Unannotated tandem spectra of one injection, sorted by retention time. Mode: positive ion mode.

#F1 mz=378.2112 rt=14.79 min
strong (>30%): 98.9995 101.1207 113.0624 115.1237 123.1586 157.0921 248.2536 360.2936 361.3373
medium (5-30%): 85.0827 111.1095 114.0689 125.1058 131.0840 141.1474 142.1476 143.1761 155.1431 159.1344 171.0969 179.1560 195.1721 231.2357 261.1387 280.0838 301.2273 316.2580 318.3044 319.3132 320.2744 332.2716 336.2210 342.3504 343.1957 349.9697 359.2727

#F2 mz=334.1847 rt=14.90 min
strong (>30%): 97.0948 316.3040 317.1748
medium (5-30%): 73.0797 99.0100 109.0475 111.1231 113.1405 123.1593 141.1370 149.1077 155.1633 157.1737 167.0509 169.1778 171.1662 185.1008 187.1392 195.2319 204.1284 211.2268 215.2376 225.2799 229.1445 234.1867 238.2134 257.0513 271.2632 274.2302 283.1964 289.1978 299.1269 325.7761
weak (<5%): 127.1371 197.2321 219.1068

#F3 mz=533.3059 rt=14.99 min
strong (>30%): 473.2458 515.4457 516.3475 524.8228
medium (5-30%): 269.1537 329.2708 343.3225 363.3420 377.2400 387.4558 401.2563 403.2032 405.2075 419.2827 433.2533 439.3772 445.3520 456.2627 457.4025 459.4218 471.3443 474.0590 475.3649 487.3518 489.0860 497.4231 498.3686 521.7896 525.4359
weak (<5%): 137.1519 178.9005 271.1890 305.2624 327.2138 359.3613 385.3948

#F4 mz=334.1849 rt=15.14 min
strong (>30%): 101.1135 316.2460 317.2424
medium (5-30%): 97.0473 99.1315 109.1151 111.0865 113.1354 115.1488 123.1526 125.1115 131.1386 141.1122 149.0754 152.8151 155.1829 157.0354 164.1489 167.1858 169.1715 171.0444 183.1012 187.1563 203.1521 204.0541 214.9864 244.9282 257.0557 274.1842 289.9243 298.3641 299.2298
weak (<5%): 229.1740 243.1435 271.1616 292.2280

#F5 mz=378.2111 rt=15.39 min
strong (>30%): 97.0606 99.0504 113.1062 115.1162 123.1408 141.1610 157.0995 248.1878 360.2451 361.1700
medium (5-30%): 83.0591 85.0702 101.0806 125.1409 137.1711 138.8984 142.1650 155.0718 159.2080 171.1435 195.1476 197.2025 210.1218 231.1638 287.3029 290.1862 316.7967 318.2670 320.1835 327.1796 333.3397 334.3007 343.1278 350.3821 359.3598 369.3537

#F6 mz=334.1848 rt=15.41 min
strong (>30%): 97.0538 101.0407 171.1557 215.1365 299.2315 317.1638
medium (5-30%): 99.1140 109.1428 111.0967 115.1146 123.1074 125.1216 131.0633 139.1632 141.1371 149.1267 153.1214 157.1067 167.1417 169.1853 187.1645 203.1483 204.1656 225.1696 232.0852 246.1067 256.1675 257.2228 274.2471 276.2459 281.2831 283.1841 288.1354 292.3629 298.2236 306.2134

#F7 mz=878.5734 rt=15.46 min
strong (>30%): 618.5404 748.4858 818.5457 819.6115 843.5480 860.4725 861.6029
medium (5-30%): 244.9903 287.1026 367.1978 468.6654 559.5285 560.2341 573.4503 576.3964 579.4954 590.7433 591.6771 601.3284 605.5172 634.5867 635.4835 647.4473 675.0531 692.5601 735.3914 757.4504 773.8134 790.4515 791.4136 801.9694 815.1463 820.4230 846.8656 847.7156 870.1960

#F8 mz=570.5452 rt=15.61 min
strong (>30%): 225.2542 272.3409
medium (5-30%): 254.3015 328.3993 496.6992 552.5629 553.4811

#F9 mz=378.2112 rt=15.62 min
strong (>30%): 97.0921 99.1266 115.0667 123.0511 157.1039 360.3112 361.1768
medium (5-30%): 83.1181 85.0906 95.0454 109.0255 111.0309 127.1427 131.0571 137.1283 139.1817 141.1166 142.1306 151.0570 153.1460 155.1784 159.1240 171.2205 195.2082 222.2734 231.1458 248.2408 259.0187 279.0862 289.3255 290.3137 318.1709 332.2469 342.2906 343.2335 350.2987

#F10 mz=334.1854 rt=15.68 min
strong (>30%): 169.0821 316.1652 317.1481
medium (5-30%): 97.0632 99.0947 101.0940 109.0453 111.0790 113.0237 115.1039 123.1119 127.0656 139.0823 149.0484 151.1030 153.1882 155.1561 157.0981 167.1415 171.2120 177.1885 181.1357 187.0918 202.1264 203.1509 204.2024 215.1660 243.0618 257.1676 271.1663 274.1807 276.0754 283.2878 298.0448 299.1741
weak (<5%): 183.1515

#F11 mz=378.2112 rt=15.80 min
strong (>30%): 97.1230 99.0594 141.0779 360.2569 361.1701
medium (5-30%): 85.0629 95.1006 101.0926 111.0992 113.0399 115.0119 123.0016 131.0387 139.0124 155.1830 157.1385 169.1095 170.9927 192.0821 195.1717 227.2693 231.2086 248.1922 290.3105 295.2461 301.1626 311.2778 318.1692 320.2840 327.1240 332.2524 336.2076 342.3838 343.2628 359.3642 369.6735

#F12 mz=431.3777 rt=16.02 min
strong (>30%): 165.1087 166.1031 402.4000 413.3668
medium (5-30%): 163.1491 164.1537 167.1124 175.1340 177.1061 191.1307 192.1860 205.1299 206.1077 207.2071 219.1815 220.2260 234.2122 290.2165 311.3377 312.3152 403.3654 412.4225
weak (<5%): 149.1715 176.1396 178.1028 179.1411 202.2008 221.1672 233.2281 248.1723 262.2357 304.2739 318.3101 346.3349 360.4132 374.4187

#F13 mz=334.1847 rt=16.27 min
strong (>30%): 316.1911 317.2213
medium (5-30%): 85.0686 97.0782 101.0639 109.0928 111.0886 113.1106 123.1163 129.0792 131.1115 149.1655 157.1319 167.1360 169.1819 171.0595 181.0949 187.1517 193.1359 199.2132 204.1909 215.1943 225.2285 229.0163 257.1639 274.2631 276.2245 283.1895 298.1851 299.2097 306.3140
weak (<5%): 137.1524 180.1573 217.1247 271.2957 290.2334

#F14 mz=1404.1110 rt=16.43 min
strong (>30%): 701.6191 702.5819 884.6733 885.6559
medium (5-30%): 703.5721 886.6476
weak (<5%): 367.1149 683.5583 684.5580 715.6315 716.5964 805.7830

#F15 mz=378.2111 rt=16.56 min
strong (>30%): 99.1288 113.1332 115.0781 123.1144 141.1500 157.1534 248.2397 360.2833 361.2281
medium (5-30%): 93.1247 109.1462 125.1287 129.1475 131.0731 137.1431 142.1222 151.1277 155.1858 171.1301 195.1615 231.2071 243.2004 289.3400 290.3021 304.3586 311.2988 318.1066 327.1816 332.3112 336.2920 342.3500 343.2018 350.2285 359.3582 363.2620 369.6541

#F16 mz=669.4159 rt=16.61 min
strong (>30%): 283.2752 311.2474 539.2529 609.4479 611.2971 651.3740 652.4404
medium (5-30%): 237.1646 309.1862 312.3535 313.2286 323.2126 325.2150 353.1401 365.1665 367.2921 369.1991 383.2345 397.2739 411.2967 425.2820 437.3607 452.9906 479.2595 481.3546 483.3556 495.3109 511.3488 531.4918 537.4175 555.3764 581.3503 593.4609 595.2849 625.4771 633.3951

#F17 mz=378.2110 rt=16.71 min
strong (>30%): 97.0511 99.0341 101.0795 113.0567 115.0620 123.0681 157.1726 248.1028 360.3102 361.2200
medium (5-30%): 95.0912 109.0966 125.1164 131.0353 137.0653 138.9066 141.0685 142.1204 151.0995 152.9945 171.1389 191.1400 195.0739 217.1453 219.0761 231.2073 290.1367 311.2274 318.1982 319.0646 320.1023 332.2860 333.1975 336.4017 343.2653 359.4398

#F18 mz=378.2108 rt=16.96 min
strong (>30%): 99.1273 113.0844 115.1407 157.1165 360.2593 361.2339
medium (5-30%): 85.1136 109.1256 111.1044 123.1206 132.0018 139.1134 141.1443 142.1664 151.1431 155.1445 171.1331 179.1618 191.0540 195.0233 196.0905 231.1799 248.2155 301.1909 311.1422 315.1524 318.1823 319.3372 320.2433 321.9900 327.2404 331.3347 332.3950 342.2114 343.2325 363.3650

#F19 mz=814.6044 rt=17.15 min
strong (>30%): 146.9814 184.0728 631.4673
medium (5-30%): 609.4879 755.4598
weak (<5%): 124.9998 165.8915 177.0587 180.0052 225.1814 252.2345 284.7613 342.1550 346.9557 409.6922 466.7305 513.2540 544.2401 582.3200 714.8610

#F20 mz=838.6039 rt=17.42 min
strong (>30%): 653.6114 780.6592
medium (5-30%): 778.6201 779.5944
weak (<5%): 184.1313 269.1671 476.5736 502.4493 524.4265 554.5261 565.9855 584.4971 651.6142 673.7181 697.7128 698.7516 708.7585 721.6110 740.9065 777.0341 791.8273 794.8911 801.2675 803.5909 806.6777 820.8264 821.7792 828.7695

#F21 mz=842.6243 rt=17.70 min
strong (>30%): 784.7050 804.6403
medium (5-30%): 783.6343 805.6740
weak (<5%): 502.4868 503.4712 504.4328 525.5623 600.4510 656.9512 657.7455 659.0097 659.6490 680.7833 681.9650 746.5719 771.5356 782.7057 785.3988 806.6496 820.6669 824.8437

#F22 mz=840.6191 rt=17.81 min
strong (>30%): 782.7315 822.7022
medium (5-30%): 540.4533 655.6973 657.5784 781.6351
weak (<5%): 184.1180 307.0897 313.3348 358.0912 363.3579 381.4075 393.3510 428.2671 494.3252 502.3646 504.5920 527.2776 539.6125 570.3461 596.4944 652.5816 653.6701 654.8131 701.0283 706.6625 710.6003 718.7605 734.5936 780.7313 804.8500 805.5847 807.0041 808.7794 823.5334 838.3594

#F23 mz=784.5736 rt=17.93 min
strong (>30%): 184.0948
medium (5-30%): 185.0612 724.5824
weak (<5%): 186.0488 725.5735

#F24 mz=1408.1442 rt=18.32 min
strong (>30%): 703.7078 704.5823 886.7433 887.6486
medium (5-30%): 705.5118 888.5887
weak (<5%): 367.1160 685.6218 686.5972 717.6318 718.6219 719.6835 807.7130 889.6356

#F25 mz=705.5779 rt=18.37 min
strong (>30%): 184.0729
medium (5-30%): 185.0765 186.0773
weak (<5%): 124.9995

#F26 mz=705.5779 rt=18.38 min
strong (>30%): 184.1103
medium (5-30%): 185.0342 186.0820 686.6534 687.7020

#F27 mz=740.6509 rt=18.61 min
strong (>30%): 184.0095
medium (5-30%): 185.0462 186.0519 599.5632 710.8898 722.6983 740.6426
weak (<5%): 502.4428 711.7396 721.6844 723.5555

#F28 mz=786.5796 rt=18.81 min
strong (>30%): 184.0729 185.0766 186.0773
medium (5-30%): 187.0808 645.4839
weak (<5%): 120.9659 124.9995 127.0038 164.0079 623.5014

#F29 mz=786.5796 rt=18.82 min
strong (>30%): 184.0757 185.0663 186.0809 645.5262 743.5093
medium (5-30%): 187.0127 786.5705
weak (<5%): 188.0360 499.3909 663.5426 744.1835

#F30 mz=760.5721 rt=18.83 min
strong (>30%): 184.0692
medium (5-30%): 185.0181 186.0524
weak (<5%): 496.5219 701.6837

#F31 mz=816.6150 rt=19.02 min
strong (>30%): 675.5338 758.5809
medium (5-30%): 184.0624 631.6841
weak (<5%): 378.1873 390.4720 526.5114 763.5726 787.5833 799.5527

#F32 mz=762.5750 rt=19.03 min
strong (>30%): 184.0730 185.0766 186.0774
medium (5-30%): 187.0807
weak (<5%): 124.9996 127.0037 188.0812

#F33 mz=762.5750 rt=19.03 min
strong (>30%): 184.0761 185.0559 186.0441
medium (5-30%): 187.0619
weak (<5%): 187.9885 499.4404

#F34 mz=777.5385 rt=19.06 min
strong (>30%): 478.4885 649.6472
medium (5-30%): 479.4926 490.4571 502.4855 503.3649 575.7040 637.9382 747.8876 748.7475
weak (<5%): 480.3767 521.8870 619.8249 718.4611

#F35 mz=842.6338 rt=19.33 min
strong (>30%): 146.9809 184.0729 659.4988
medium (5-30%): 126.8540 196.8047 200.8756 219.1058 382.9305 442.7155 500.0529 502.3269 502.7568 637.5146 783.4832 804.3017

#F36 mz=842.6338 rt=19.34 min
strong (>30%): 783.5911 784.6772
medium (5-30%): 659.5503
weak (<5%): 184.0883 657.7169

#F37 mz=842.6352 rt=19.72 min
strong (>30%): 783.6678 784.7176
medium (5-30%): 184.0565 782.6686
weak (<5%): 532.4628 550.5202 657.6821 659.6414 701.5910 767.7977 781.6630 810.8010 824.5125

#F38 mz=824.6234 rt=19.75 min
strong (>30%): 765.5648 766.6075
medium (5-30%): 184.0518 544.3403 764.5525 792.6535
weak (<5%): 185.1508 377.3973 570.4576 626.4906 630.4965 639.5428 641.6307 688.9004 786.8039 788.8533 794.8315 803.6768 807.5793

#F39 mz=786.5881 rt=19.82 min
strong (>30%): 184.0898
medium (5-30%): 185.0678 743.5496
weak (<5%): 186.0588 367.1780

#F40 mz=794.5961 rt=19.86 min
strong (>30%): 184.0730
medium (5-30%): 185.0205 527.3420 735.5132
weak (<5%): 185.9953 506.3619 507.3923 526.3652 528.3225 552.3635 553.3757 611.5513 613.6875

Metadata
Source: Homo sapiens
MS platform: LTQ Velos ETD
Sample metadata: method: LC-MS/MS lipidomics positive mode; material: blood plasma; clinical group: reference population, no known metabolic disease
Project: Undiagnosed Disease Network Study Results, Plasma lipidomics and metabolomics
